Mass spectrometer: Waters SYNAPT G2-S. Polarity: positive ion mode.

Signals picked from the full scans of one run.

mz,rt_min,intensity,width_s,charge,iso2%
215.913,1.04,1.2e2,8,-,-
179.029,1.04,4.6e2,6,-,-
59.029,1.04,4.5e2,4,-,-
319.095,1.04,4.4e2,7,-,-
175.956,1.04,4.4e2,5,-,-
293.013,1.04,2.8e2,5,-,-
308.989,1.04,2.1e2,5,-,-
201.918,1.04,1.8e2,6,-,-
386.928,1.04,1.6e2,7,-,-
266.926,1.05,2.5e2,5,-,-
286.104,1.05,1.6e2,7,-,-
272.944,1.05,1.4e2,7,-,-
253.897,1.09,2.5e2,8,-,-
182.961,1.09,2.3e2,5,-,-
267.083,1.09,2.2e2,7,-,-
321.884,1.09,2.2e2,11,-,-
247.891,1.09,1.2e2,6,-,-
272.950,1.09,9.3e1,7,-,-
202.927,1.09,2.2e2,11,-,-
209.930,1.11,2.6e2,5,-,-
258.971,1.11,1.2e2,8,-,-
156.888,1.11,1.2e2,10,-,-
176.964,1.11,9.1e1,6,-,-
177.157,1.12,1.8e2,9,-,-
220.930,1.12,1.8e2,9,-,-
397.291,1.13,2.1e2,12,-,-
130.966,1.15,1.6e2,10,-,-
112.969,1.15,1.0e2,6,-,-
99.971,1.16,2.1e2,7,-,-
178.907,1.16,1.5e2,8,-,-
275.887,1.16,1.4e2,7,-,-
209.927,1.18,4.3e2,35,-,-
219.897,1.18,1.3e2,8,-,-
162.935,1.18,9.7e1,10,-,-
120.012,1.18,8.5e1,10,-,-
192.949,1.19,3.9e2,11,-,-
268.908,1.19,3.8e2,11,-,-
193.905,1.19,2.9e2,9,-,-
194.954,1.19,1.6e2,12,-,-
140.960,1.19,1.4e2,10,-,-
70.942,1.19,1.2e2,13,-,-
116.977,1.19,9.1e1,7,-,-
168.952,1.19,9.0e1,5,-,-
114.966,1.21,2.8e2,4,-,-
218.928,1.21,2.7e2,4,-,-
156.961,1.21,1.6e2,4,-,-
150.913,1.21,1.6e2,11,-,-
138.990,1.21,1.5e2,9,-,-
245.892,1.21,1.1e2,5,-,-
309.848,1.21,9.3e1,8,-,-
280.096,1.22,4.7e2,9,-,-
112.955,1.22,2.4e2,13,-,-
101.939,1.22,1.5e2,8,-,-
86.952,1.22,1.4e2,7,-,-
161.095,1.22,1.4e2,6,-,-
207.985,1.22,1.3e2,18,-,-
214.919,1.22,9.7e1,8,-,-
301.071,1.24,1.8e2,7,-,-
256.890,1.24,1.2e2,10,-,-
307.859,1.24,9.5e1,8,-,-
170.977,1.25,3.7e2,10,-,-
136.061,1.25,2.6e2,22,-,-
173.078,1.25,1.7e2,23,-,-
184.993,1.25,1.6e2,13,-,-
110.008,1.25,1.2e2,8,-,-
136.075,1.25,8.7e1,10,-,-
134.941,1.27,3.4e2,5,-,-
137.964,1.27,3.2e2,13,-,-
138.972,1.27,1.8e2,6,-,-
115.964,1.27,1.4e2,9,-,-
98.974,1.27,1.3e2,8,-,-
208.943,1.27,1.1e2,16,-,-
140.966,1.30,2.7e2,6,-,-
250.897,1.30,1.9e2,12,-,-
130.007,1.30,1.5e2,15,-,-
135.992,1.30,1.2e2,19,-,-
141.983,1.32,3.1e2,9,-,-
131.950,1.32,2.7e2,10,-,-
213.888,1.32,2.4e2,23,-,-
179.916,1.32,1.9e2,18,-,-
171.149,1.33,2.6e2,8,-,-
217.858,1.33,2.2e2,19,-,-
413.261,1.33,2.1e2,11,-,-
219.933,1.33,1.2e2,12,-,-
247.888,1.33,8.1e1,9,-,-
190.931,1.35,4.2e2,8,-,-
181.932,1.35,3.6e2,6,-,-
262.857,1.35,1.6e2,6,-,-
143.958,1.35,1.5e2,14,-,-
318.788,1.35,1.3e2,5,-,-
167.918,1.35,1.2e2,8,-,-
392.809,1.35,9.2e1,15,-,-
209.931,1.36,4.3e2,8,-,-
114.963,1.36,2.6e2,12,-,-
141.002,1.36,2.5e2,9,-,-
183.111,1.36,2.1e2,11,-,-
175.919,1.36,2.1e2,4,-,-
138.967,1.36,1.8e2,16,-,-
126.988,1.36,1.4e2,12,-,-
269.914,1.36,1.1e2,10,-,-
102.012,1.38,2.7e2,5,-,-
218.926,1.38,2.0e2,10,-,-
158.973,1.38,1.5e2,12,-,-
105.034,1.38,1.4e2,9,-,-
202.896,1.38,1.4e2,6,-,-
223.907,1.38,1.3e2,9,-,-
152.055,1.38,1.2e2,17,-,-
189.939,1.38,1.1e2,10,-,-
295.835,1.39,1.8e2,6,-,-
86.018,1.39,1.2e2,20,-,-
156.888,1.39,9.1e1,9,-,-
141.935,1.41,2.1e2,14,-,-
197.128,1.41,1.8e2,6,-,-
309.935,1.41,1.5e2,10,-,-
56.943,1.41,1.2e2,8,-,-
270.907,1.41,1.0e2,7,-,-
255.879,1.41,8.9e1,12,-,-
280.867,1.42,1.7e2,18,-,-
290.860,1.42,8.7e1,7,-,-
183.115,1.44,1.7e2,8,-,-
101.964,1.44,1.5e2,15,-,-
268.903,1.44,1.3e2,10,-,-
179.064,1.44,9.7e1,4,-,-
202.893,1.44,8.0e1,4,-,-
127.979,1.45,4.3e2,29,-,-
151.921,1.45,3.4e2,15,-,-
140.969,1.45,2.6e2,9,-,-
138.972,1.45,1.9e2,12,-,-
296.902,1.45,1.4e2,8,-,-
223.904,1.45,1.2e2,7,-,-
138.988,1.45,1.1e2,7,-,-
170.979,1.47,2.2e2,6,-,-
236.938,1.47,2.0e2,14,-,-
250.953,1.47,1.4e2,7,-,-
176.982,1.50,2.4e2,9,-,-
116.029,1.50,1.7e2,9,-,-
201.862,1.50,1.5e2,13,-,-
429.237,1.50,1.3e2,14,-,-
130.966,1.50,1.2e2,13,-,-
96.972,1.50,9.9e1,14,-,-
193.910,1.50,8.5e1,8,-,-
174.125,1.50,8.1e1,10,-,-
138.964,1.52,1.8e2,32,-,-
248.858,1.52,1.3e2,8,-,-
116.975,1.53,2.0e2,11,-,-
280.872,1.53,2.0e2,10,-,-
122.060,1.53,1.8e2,8,-,-
150.914,1.53,1.4e2,9,-,-
392.814,1.53,1.1e2,7,-,-
168.954,1.53,1.1e2,17,-,-
104.008,1.55,3.3e2,4,-,-
218.867,1.55,2.7e2,6,-,-
166.959,1.55,1.7e2,10,-,-
70.941,1.55,1.5e2,14,-,-
98.972,1.56,2.2e2,6,-,-
279.861,1.56,1.3e2,13,-,-
178.909,1.56,1.2e2,11,-,-
145.035,1.56,1.1e2,12,-,-
94.965,1.58,3.0e2,6,-,-
181.933,1.58,2.7e2,8,-,-
190.935,1.58,2.7e2,8,-,-
144.981,1.58,1.3e2,15,-,-
208.944,1.58,6.7e1,7,-,-
95.973,1.59,3.6e2,17,-,-
149.024,1.59,2.2e2,17,-,-
134.941,1.59,2.2e2,13,-,-
154.980,1.59,1.6e2,4,-,-
154.986,1.59,9.6e1,7,-,-
139.962,1.61,2.2e2,6,-,-
126.986,1.61,1.9e2,12,-,-
275.887,1.61,1.1e2,10,-,-
166.955,1.61,1.1e2,6,-,-
130.007,1.61,1.0e2,7,-,-
255.877,1.61,1.0e2,7,-,-
274.877,1.61,8.4e1,11,-,-
145.954,1.61,7.5e1,7,-,-
140.968,1.62,2.4e2,5,-,-
97.961,1.62,1.7e2,4,-,-
309.852,1.62,1.6e2,19,-,-
156.888,1.62,1.2e2,8,-,-
177.947,1.62,1.2e2,12,-,-
302.820,1.64,9.1e1,5,-,-
120.010,1.64,6.8e1,8,-,-
268.911,1.65,3.9e2,21,-,-
99.969,1.65,3.2e2,15,-,-
86.018,1.65,2.0e2,10,-,-
307.857,1.65,1.9e2,16,-,-
217.860,1.65,1.9e2,8,-,-
184.992,1.65,1.8e2,22,-,-
242.883,1.65,1.7e2,8,-,-
170.096,1.65,1.6e2,17,-,-
131.931,1.65,1.5e2,14,-,-
247.892,1.65,1.2e2,7,-,-
268.908,1.66,3.5e2,18,-,-
219.934,1.66,1.8e2,10,-,-
260.937,1.66,1.4e2,8,-,-
114.983,1.66,1.3e2,10,-,-
318.790,1.66,1.3e2,10,-,-
259.888,1.66,9.0e1,10,-,-
140.964,1.68,2.6e2,11,-,-
94.961,1.68,1.4e2,8,-,-
199.181,1.68,1.4e2,5,-,-
261.905,1.68,1.1e2,10,-,-
172.978,1.72,1.9e2,8,-,-
347.813,1.72,1.5e2,8,-,-
295.837,1.72,1.0e2,10,-,-
298.833,1.72,5.1e1,9,-,-
150.915,1.73,2.0e2,5,-,-
102.013,1.73,1.8e2,14,-,-
86.952,1.73,1.5e2,31,-,-
191.142,1.73,1.2e2,8,-,-
98.984,1.73,1.0e2,7,-,-
258.888,1.75,2.6e2,7,-,-
201.864,1.75,1.2e2,16,-,-
158.096,1.75,9.3e1,13,-,-
114.966,1.76,2.7e2,7,-,-
78.984,1.76,1.5e2,8,-,-
413.264,1.76,1.2e2,13,-,-
194.938,1.78,2.8e2,11,-,-
98.970,1.78,2.7e2,5,-,-
166.958,1.78,1.6e2,13,-,-
135.990,1.78,1.5e2,8,-,-
277.879,1.78,1.0e2,15,-,-
142.958,1.79,2.2e2,19,-,-
262.856,1.79,1.6e2,12,-,-
143.956,1.79,7.9e1,4,-,-
197.126,1.80,1.4e2,12,-,-
223.905,1.80,1.4e2,17,-,-
168.955,1.80,1.1e2,6,-,-
220.933,1.80,9.7e1,10,-,-
104.009,1.82,4.1e2,9,-,-
131.929,1.82,3.6e2,6,-,-
114.970,1.82,3.5e2,5,-,-
179.916,1.82,2.0e2,9,-,-
113.939,1.82,1.3e2,8,-,-
141.935,1.82,1.2e2,9,-,-
109.969,1.83,1.8e2,20,-,-
101.965,1.83,1.2e2,4,-,-
241.882,1.85,4.4e2,28,-,-
194.117,1.85,3.6e2,10,-,-
116.975,1.85,2.3e2,9,-,-
202.896,1.85,1.2e2,4,-,-
145.035,1.85,1.1e2,15,-,-
247.889,1.85,9.9e1,8,-,-
127.981,1.86,2.2e2,15,-,-
142.967,1.86,1.7e2,12,-,-
127.956,1.86,1.3e2,31,-,-
158.961,1.86,9.6e1,8,-,-
219.923,1.86,6.6e1,8,-,-
137.964,1.88,4.0e2,11,-,-
218.867,1.88,2.5e2,33,-,-
182.961,1.88,2.1e2,15,-,-
296.904,1.88,1.8e2,7,-,-
133.926,1.88,6.7e1,11,-,-
131.082,1.92,8.1e1,9,-,-
111.968,1.95,3.4e2,8,-,-
190.933,1.95,2.4e2,14,-,-
213.888,1.95,2.3e2,7,-,-
173.077,1.95,2.1e2,11,-,-
158.974,1.95,1.5e2,27,-,-
92.966,1.95,1.4e2,30,-,-
158.001,1.95,1.2e2,8,-,-
230.889,1.96,3.7e2,10,-,-
125.986,1.96,2.0e2,21,-,-
154.982,1.96,1.9e2,6,-,-
56.942,1.96,1.8e2,9,-,-
193.906,1.96,1.7e2,23,-,-
178.909,1.96,1.2e2,12,-,-
89.940,1.96,1.2e2,20,-,-
122.060,1.98,1.1e2,8,-,-
171.148,1.99,1.8e2,22,-,-
153.910,1.99,7.2e1,7,-,-
88.982,2.00,8.8e1,15,-,-
428.035,2.02,2.4e2,4,-,-
124.955,2.02,2.0e2,27,-,-
156.888,2.02,1.6e2,9,-,-
250.899,2.02,1.2e2,13,-,-
250.949,2.02,9.8e1,4,-,-
177.959,2.02,7.8e1,8,-,-
135.989,2.02,7.5e1,7,-,-
268.906,2.03,3.1e2,15,-,-
142.965,2.05,3.4e2,8,-,-
317.044,2.05,1.4e2,8,-,-
117.935,2.05,1.3e2,5,-,-
392.810,2.05,8.8e1,8,-,-
189.937,2.06,2.3e2,10,-,-
143.957,2.06,1.4e2,13,-,-
206.917,2.06,1.2e2,5,-,-
239.887,2.06,9.9e1,10,-,-
101.964,2.08,1.6e2,12,-,-
197.128,2.08,1.3e2,17,-,-
112.970,2.08,1.2e2,7,-,-
127.956,2.08,1.2e2,10,-,-
170.094,2.08,1.1e2,14,-,-
429.234,2.08,1.1e2,10,-,-
183.110,2.09,2.2e2,7,-,-
192.938,2.09,2.2e2,8,-,-
260.935,2.09,1.3e2,9,-,-
141.935,2.09,1.3e2,9,-,-
168.998,2.09,1.1e2,5,-,-
263.867,2.09,1.0e2,7,-,-
139.963,2.13,2.4e2,8,-,-
194.936,2.13,1.5e2,10,-,-
140.068,2.13,1.2e2,24,-,-
187.125,2.13,9.6e1,20,-,-
218.927,2.14,2.0e2,7,-,-
130.966,2.14,1.3e2,18,-,-
217.858,2.16,2.1e2,6,-,-
214.915,2.17,3.3e2,8,-,-
114.965,2.17,2.9e2,13,-,-
194.115,2.17,2.6e2,6,-,-
131.082,2.19,1.5e2,10,-,-
145.036,2.19,1.3e2,7,-,-
116.930,2.19,8.9e1,5,-,-
116.028,2.19,7.4e1,7,-,-
156.041,2.20,1.8e2,16,-,-
168.955,2.20,1.2e2,11,-,-
222.959,2.20,1.1e2,9,-,-
347.816,2.20,1.0e2,6,-,-
115.963,2.20,9.2e1,7,-,-
201.887,2.22,1.9e2,16,-,-
184.883,2.22,1.4e2,27,-,-
202.893,2.22,1.2e2,5,-,-
186.941,2.22,1.0e2,5,-,-
131.929,2.23,2.2e2,6,-,-
279.861,2.23,2.1e2,20,-,-
173.079,2.23,1.7e2,12,-,-
191.918,2.23,1.5e2,12,-,-
113.942,2.23,7.4e1,13,-,-
142.962,2.25,2.7e2,11,-,-
236.936,2.25,2.3e2,16,-,-
184.885,2.25,2.0e2,8,-,-
118.085,2.25,2.0e2,6,-,-
143.957,2.25,1.8e2,9,-,-
280.868,2.25,1.5e2,5,-,-
301.077,2.25,1.4e2,8,-,-
209.981,2.25,8.7e1,13,-,-
192.947,2.26,3.5e2,29,-,-
172.976,2.26,2.0e2,12,-,-
161.011,2.26,2.0e2,33,-,-
413.262,2.26,1.8e2,4,-,-
199.180,2.26,1.0e2,6,-,-
296.907,2.26,1.0e2,8,-,-
105.033,2.26,9.9e1,16,-,-
156.962,2.26,9.8e1,8,-,-
140.968,2.28,2.4e2,9,-,-
101.939,2.28,1.4e2,7,-,-
114.984,2.28,1.3e2,25,-,-
97.991,2.28,9.3e1,13,-,-
92.966,2.29,2.3e2,14,-,-
141.935,2.29,1.6e2,11,-,-
96.972,2.29,9.7e1,12,-,-
182.985,2.29,7.0e1,9,-,-
131.950,2.31,1.7e2,13,-,-
201.883,2.31,1.4e2,9,-,-
194.951,2.31,1.1e2,14,-,-
260.936,2.31,1.0e2,7,-,-
181.109,2.31,7.1e1,8,-,-
223.906,2.34,2.2e2,9,-,-
109.969,2.34,1.3e2,14,-,-
260.886,2.34,9.4e1,10,-,-
258.882,2.35,3.7e2,5,-,-
133.926,2.35,1.6e2,9,-,-
127.953,2.35,1.4e2,8,-,-
216.870,2.35,5.2e1,7,-,-
218.927,2.37,2.6e2,5,-,-
102.013,2.37,2.3e2,23,-,-
195.932,2.37,1.4e2,7,-,-
213.888,2.38,3.8e2,4,-,-
136.062,2.38,2.3e2,14,-,-
141.002,2.38,2.1e2,5,-,-
209.924,2.38,1.6e2,8,-,-
191.938,2.40,4.3e2,11,-,-
182.959,2.40,3.0e2,9,-,-
178.909,2.40,1.2e2,13,-,-
172.864,2.40,9.5e1,10,-,-
100.931,2.41,2.4e2,7,-,-
179.916,2.41,2.1e2,8,-,-
194.942,2.41,1.5e2,6,-,-
145.954,2.41,1.1e2,12,-,-
268.900,2.41,6.9e1,5,-,-
207.982,2.43,7.1e1,6,-,-
280.097,2.44,4.2e2,12,-,-
219.935,2.44,2.4e2,15,-,-
185.890,2.44,1.4e2,15,-,-
138.987,2.44,1.0e2,12,-,-
136.923,2.44,1.0e2,3,-,-
223.905,2.44,8.5e1,3,-,-
318.789,2.44,7.0e1,8,-,-
194.117,2.45,3.3e2,13,-,-
171.148,2.45,2.3e2,9,-,-
168.954,2.45,1.7e2,8,-,-
130.008,2.45,1.4e2,7,-,-
162.937,2.45,1.2e2,16,-,-
151.922,2.46,3.3e2,8,-,-
70.942,2.46,7.6e1,10,-,-
176.986,2.48,1.6e2,9,-,-
239.891,2.48,1.0e2,5,-,-
201.863,2.48,8.0e1,24,-,-
429.237,2.49,1.8e2,9,-,-
